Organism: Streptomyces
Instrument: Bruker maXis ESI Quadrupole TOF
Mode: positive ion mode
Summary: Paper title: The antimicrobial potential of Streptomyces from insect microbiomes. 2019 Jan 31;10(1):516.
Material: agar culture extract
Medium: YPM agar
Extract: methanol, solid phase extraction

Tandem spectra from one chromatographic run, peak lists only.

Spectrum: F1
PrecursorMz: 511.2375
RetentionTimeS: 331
peak_mz: [380.1825, 381.1849, 493.2319, 511.2395]
abundance: [100, 30, 4, 83]

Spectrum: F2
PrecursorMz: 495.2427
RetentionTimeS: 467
peak_mz: [364.1869, 365.1904, 495.2445]
abundance: [21, 4, 100]

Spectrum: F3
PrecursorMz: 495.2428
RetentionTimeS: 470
peak_mz: [364.1882, 365.1895, 366.1933, 495.2455]
abundance: [24, 5, 3, 100]

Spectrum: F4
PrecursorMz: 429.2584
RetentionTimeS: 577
peak_mz: [427.2440, 429.2600]
abundance: [11, 100]

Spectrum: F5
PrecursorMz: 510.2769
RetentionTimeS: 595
peak_mz: [412.2814, 488.2955, 510.2787]
abundance: [6, 9, 100]

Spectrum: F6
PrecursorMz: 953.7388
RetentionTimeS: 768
peak_mz: [226.9515, 297.3001, 298.2995, 311.3128, 529.4251, 953.7429]
abundance: [8, 5, 4, 5, 5, 100]

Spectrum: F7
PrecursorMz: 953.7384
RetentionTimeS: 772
peak_mz: [158.9652, 193.0554, 200.9537, 226.9519, 297.2959, 311.3105, 530.4264, 531.4316, 951.8873, 953.7448]
abundance: [5, 4, 6, 8, 6, 4, 4, 3, 4, 100]

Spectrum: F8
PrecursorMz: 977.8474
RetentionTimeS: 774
peak_mz: [226.9507, 977.8524]
abundance: [9, 100]

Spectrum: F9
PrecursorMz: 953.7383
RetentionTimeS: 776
peak_mz: [200.9525, 226.9522, 297.2965, 298.2986, 311.3103, 315.3054, 431.2842, 445.3309, 529.4274, 530.4318, 697.6095, 953.7430]
abundance: [3, 6, 5, 3, 4, 4, 3, 3, 3, 4, 3, 100]

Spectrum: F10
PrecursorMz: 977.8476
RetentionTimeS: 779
peak_mz: [158.9644, 200.9528, 226.9520, 907.3420, 937.8534, 938.8619, 977.8514]
abundance: [3, 5, 9, 4, 4, 3, 100]

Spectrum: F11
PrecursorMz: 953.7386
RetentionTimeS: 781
peak_mz: [158.9657, 193.0544, 200.9547, 203.1277, 226.9538, 297.2979, 311.3121, 431.2802, 445.3320, 446.3383, 529.4233, 530.4291, 953.7435]
abundance: [2, 2, 3, 2, 4, 5, 3, 3, 2, 3, 2, 2, 100]

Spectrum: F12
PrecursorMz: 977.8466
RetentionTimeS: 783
peak_mz: [158.9659, 200.9538, 226.9522, 413.2700, 572.8691, 937.8708, 938.8591, 939.8642, 977.8530]
abundance: [3, 3, 3, 3, 3, 3, 4, 3, 100]
